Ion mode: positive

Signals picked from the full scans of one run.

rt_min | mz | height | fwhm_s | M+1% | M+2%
17.70 | 427.395 | 5.3e1 | 5 | - | -
17.70 | 833.221 | 4.2e1 | 5 | - | -
17.71 | 438.387 | 1.5e2 | 10 | - | -
17.71 | 690.658 | 1.4e2 | 21 | 44 | -
17.71 | 626.549 | 1.3e2 | 9 | - | -
17.71 | 447.348 | 1.2e2 | 9 | - | -
17.71 | 692.681 | 1.1e2 | 5 | - | -
17.71 | 502.420 | 1.1e2 | 13 | - | -
17.71 | 706.677 | 1.1e2 | 7 | - | -
17.71 | 436.375 | 9.8e1 | 12 | - | -
17.71 | 595.475 | 9.2e1 | 6 | - | -
17.71 | 555.451 | 8.1e1 | 8 | - | -
17.71 | 471.356 | 7.6e1 | 14 | - | -
17.71 | 716.545 | 6.9e1 | 3 | - | -
17.71 | 705.498 | 6.9e1 | 6 | - | -
17.71 | 472.378 | 6.5e1 | 12 | - | -
17.71 | 719.523 | 6.4e1 | 4 | - | -
17.71 | 720.702 | 6.3e1 | 6 | - | -
17.71 | 651.493 | 5.5e1 | 4 | - | -
17.71 | 428.410 | 4.5e1 | 4 | - | -
17.71 | 413.261 | 4.2e1 | 5 | - | -
17.71 | 759.560 | 4.2e1 | 3 | - | -
17.72 | 584.488 | 1.5e2 | 10 | - | -
17.72 | 490.421 | 1.4e2 | 25 | - | -
17.72 | 407.328 | 1.0e2 | 29 | - | -
17.72 | 423.350 | 9.8e1 | 11 | - | -
17.72 | 639.538 | 9.2e1 | 5 | - | -
17.72 | 716.689 | 7.5e1 | 3 | - | -
17.72 | 570.574 | 7.4e1 | 8 | - | -
17.72 | 623.492 | 7.3e1 | 6 | - | -
17.72 | 215.123 | 6.0e1 | 6 | - | -
17.72 | 653.662 | 5.2e1 | 9 | - | -
17.72 | 195.122 | 4.2e1 | 3 | - | -
17.72 | 585.482 | 1.5e2 | 18 | - | -
17.72 | 509.467 | 1.5e2 | 4 | - | -
17.72 | 491.416 | 1.5e2 | 60 | - | -
17.72 | 419.326 | 1.3e2 | 8 | - | -
17.72 | 675.638 | 9.7e1 | 9 | - | -
17.72 | 659.511 | 9.3e1 | 4 | - | -
17.72 | 540.423 | 8.7e1 | 6 | - | -
17.72 | 394.333 | 7.9e1 | 14 | - | -
17.72 | 417.310 | 7.7e1 | 3 | - | -
17.72 | 724.646 | 7.7e1 | 6 | - | -
17.72 | 630.457 | 6.1e1 | 4 | - | -
17.72 | 432.347 | 5.7e1 | 7 | - | -
17.72 | 760.570 | 5.7e1 | 8 | - | -
17.72 | 744.712 | 5.0e1 | 5 | - | -
17.72 | 383.331 | 4.8e1 | 4 | - | -
17.73 | 479.421 | 1.5e2 | 41 | - | -
17.73 | 638.638 | 1.4e2 | 9 | - | -
17.73 | 503.408 | 1.4e2 | 7 | - | -
17.73 | 702.526 | 1.4e2 | 7 | - | -
17.73 | 499.392 | 1.2e2 | 11 | - | -
17.73 | 502.412 | 1.2e2 | 5 | - | -
17.73 | 515.418 | 1.2e2 | 21 | - | -
17.73 | 501.402 | 1.1e2 | 7 | - | -
17.73 | 448.375 | 1.1e2 | 10 | - | -
17.73 | 408.344 | 1.0e2 | 3 | - | -
17.73 | 217.105 | 1.0e2 | 18 | - | -
17.73 | 498.493 | 9.8e1 | 5 | - | -
17.73 | 395.329 | 8.7e1 | 10 | - | -
17.73 | 772.585 | 7.8e1 | 8 | - | -
17.73 | 677.653 | 7.3e1 | 3 | - | -
17.73 | 704.507 | 6.7e1 | 8 | - | -
17.73 | 427.387 | 5.4e1 | 4 | - | -
17.73 | 291.251 | 4.9e1 | 8 | - | -
17.74 | 612.514 | 1.4e2 | 5 | - | -
17.74 | 485.373 | 1.4e2 | 4 | - | -
17.74 | 658.500 | 1.3e2 | 8 | - | -
17.74 | 516.435 | 1.3e2 | 28 | - | -
17.74 | 601.521 | 1.3e2 | 11 | - | -
17.74 | 503.416 | 1.3e2 | 26 | - | -
17.74 | 461.370 | 1.2e2 | 40 | - | -
17.74 | 696.605 | 1.2e2 | 5 | - | -
17.74 | 627.533 | 1.1e2 | 5 | - | -
17.74 | 643.557 | 1.1e2 | 3 | - | -
17.74 | 704.676 | 1.1e2 | 46 | - | -
17.74 | 685.574 | 1.1e2 | 4 | - | -
17.74 | 655.553 | 1.1e2 | 9 | - | -
17.74 | 583.476 | 9.9e1 | 7 | - | -
17.74 | 422.360 | 9.8e1 | 5 | - | -
17.74 | 474.384 | 9.4e1 | 9 | - | -
17.74 | 733.564 | 8.6e1 | 5 | - | -
17.74 | 718.690 | 7.8e1 | 11 | - | -
17.74 | 610.175 | 7.7e1 | 3 | - | -
17.74 | 511.383 | 5.8e1 | 6 | - | -
17.74 | 739.618 | 5.8e1 | 5 | - | -
17.74 | 612.172 | 4.3e1 | 3 | - | -
17.75 | 476.405 | 1.4e2 | 20 | - | -
17.75 | 587.505 | 1.3e2 | 4 | - | -
17.75 | 623.604 | 1.3e2 | 4 | - | -
17.75 | 450.395 | 1.2e2 | 16 | - | -
17.75 | 443.328 | 1.1e2 | 6 | - | -
17.75 | 703.526 | 1.0e2 | 12 | - | -
17.75 | 429.304 | 9.7e1 | 4 | - | -
17.75 | 446.340 | 9.7e1 | 6 | - | -
17.75 | 661.492 | 8.8e1 | 5 | - | -
17.75 | 434.365 | 8.2e1 | 8 | - | -
17.75 | 728.562 | 8.0e1 | 8 | - | -
17.75 | 667.548 | 7.8e1 | 5 | - | -
17.75 | 584.594 | 6.2e1 | 11 | - | -
17.75 | 251.183 | 3.9e1 | 4 | - | -
17.76 | 712.613 | 1.5e2 | 6 | - | -
17.76 | 599.508 | 1.4e2 | 17 | - | -
17.76 | 557.453 | 1.4e2 | 5 | - | -
17.76 | 467.419 | 1.3e2 | 7 | - | -
17.76 | 661.618 | 1.2e2 | 6 | - | -
17.76 | 439.390 | 1.2e2 | 5 | - | -
17.76 | 421.342 | 1.1e2 | 41 | - | -
17.76 | 397.340 | 1.0e2 | 9 | - | -
17.76 | 500.404 | 8.2e1 | 5 | - | -
17.76 | 322.292 | 7.4e1 | 4 | - | -
17.76 | 420.339 | 7.2e1 | 10 | - | -
17.76 | 368.302 | 7.1e1 | 3 | - | -
17.76 | 681.575 | 7.1e1 | 3 | - | -
17.76 | 567.448 | 6.4e1 | 12 | - | -
17.76 | 457.342 | 6.3e1 | 8 | - | -
17.76 | 525.393 | 5.8e1 | 3 | - | -
17.77 | 545.458 | 1.4e2 | 12 | - | -
17.77 | 424.363 | 1.4e2 | 11 | - | -
17.77 | 527.418 | 1.4e2 | 5 | - | -
17.77 | 631.568 | 1.4e2 | 6 | - | -
17.77 | 489.402 | 1.2e2 | 4 | - | -
17.77 | 453.405 | 1.2e2 | 18 | - | -
17.77 | 411.352 | 1.1e2 | 9 | - | -
17.77 | 541.427 | 1.0e2 | 10 | - | -
17.77 | 611.611 | 9.3e1 | 14 | - | -
17.77 | 616.452 | 7.8e1 | 6 | - | -
17.77 | 426.391 | 6.8e1 | 8 | - | -
17.77 | 456.432 | 6.7e1 | 3 | - | -
17.77 | 788.611 | 6.6e1 | 5 | - | -
17.77 | 675.498 | 6.5e1 | 6 | - | -
17.77 | 749.531 | 5.8e1 | 5 | - | -
17.77 | 367.311 | 5.5e1 | 2 | - | -
17.78 | 543.437 | 1.5e2 | 2 | - | -
17.78 | 465.406 | 1.5e2 | 7 | - | -
17.78 | 657.551 | 1.4e2 | 6 | - | -
17.78 | 567.546 | 1.4e2 | 11 | - | -
17.78 | 451.390 | 1.3e2 | 11 | - | -
17.78 | 682.601 | 1.2e2 | 7 | - | -
17.78 | 459.339 | 1.1e2 | 3 | - | -
17.78 | 437.371 | 9.6e1 | 9 | - | -
17.78 | 659.605 | 9.5e1 | 5 | - | -
17.78 | 484.478 | 9.4e1 | 25 | - | -
17.78 | 379.301 | 8.3e1 | 7 | - | -
17.78 | 667.671 | 4.9e1 | 5 | - | -
17.78 | 519.441 | 1.5e2 | 4 | - | -
17.78 | 477.402 | 1.4e2 | 8 | - | -
17.78 | 409.342 | 1.0e2 | 10 | - | -
17.78 | 746.566 | 9.6e1 | 8 | - | -
17.79 | 610.163 | 6.6e1 | 7 | - | -
17.80 | 445.785 | 1.1e2 | 3 | - | -
17.80 | 523.843 | 8.0e1 | 17 | - | -
17.81 | 463.803 | 7.4e1 | 2 | - | -
17.82 | 339.877 | 1.2e2 | 2 | - | -
17.82 | 124.962 | 9.2e1 | 2 | - | -
17.82 | 137.969 | 5.4e1 | 5 | - | -
17.83 | 201.979 | 9.5e1 | 3 | - | -
17.83 | 224.994 | 5.6e1 | 4 | - | -
17.83 | 158.005 | 1.5e2 | 14 | - | -
17.84 | 313.904 | 3.7e1 | 4 | - | -
17.86 | 130.010 | 9.5e1 | 12 | - | -
17.86 | 279.860 | 7.9e1 | 3 | - | -
17.86 | 398.756 | 4.9e1 | 6 | - | -
17.87 | 277.862 | 1.2e2 | 8 | - | -
17.87 | 253.840 | 6.1e1 | 6 | - | -
17.88 | 171.994 | 1.2e2 | 14 | - | -
17.88 | 153.003 | 6.5e1 | 7 | - | -
17.88 | 301.893 | 6.2e1 | 7 | - | -
17.88 | 326.879 | 6.0e1 | 3 | - | -
17.88 | 312.885 | 4.3e1 | 9 | - | -
17.89 | 156.973 | 9.6e1 | 9 | - | -
17.89 | 453.772 | 8.1e1 | 11 | - | -
17.89 | 163.995 | 5.8e1 | 7 | - | -
17.89 | 143.961 | 7.7e1 | 4 | - | -
17.89 | 155.987 | 6.6e1 | 4 | - | -
17.89 | 138.997 | 6.2e1 | 9 | - | -
17.89 | 112.963 | 6.1e1 | 19 | - | -
17.89 | 199.986 | 5.8e1 | 3 | - | -
17.89 | 201.001 | 5.0e1 | 4 | - | -
17.89 | 109.022 | 4.2e1 | 13 | - | -
17.90 | 110.521 | 8.6e1 | 14 | - | -
17.90 | 102.015 | 5.3e1 | 12 | - | -
17.90 | 406.778 | 4.6e1 | 3 | - | -
17.90 | 420.787 | 3.9e1 | 4 | - | -
17.91 | 305.881 | 5.9e1 | 5 | - | -
17.92 | 297.879 | 1.4e2 | 9 | - | -
17.92 | 169.980 | 1.1e2 | 14 | - | -
17.92 | 254.860 | 7.9e1 | 13 | - | -
17.92 | 125.964 | 7.0e1 | 5 | - | -
17.93 | 147.972 | 1.2e2 | 14 | - | -
17.93 | 263.869 | 7.4e1 | 5 | - | -
17.93 | 276.892 | 7.2e1 | 5 | - | -
17.93 | 200.996 | 5.8e1 | 8 | - | -
17.93 | 140.998 | 4.5e1 | 6 | - | -
17.93 | 597.629 | 3.9e1 | 11 | - | -
17.93 | 131.974 | 3.9e1 | 10 | - | -
17.93 | 167.983 | 3.6e1 | 7 | - | -
17.94 | 147.970 | 1.2e2 | 12 | - | -
17.94 | 247.941 | 8.0e1 | 15 | - | -
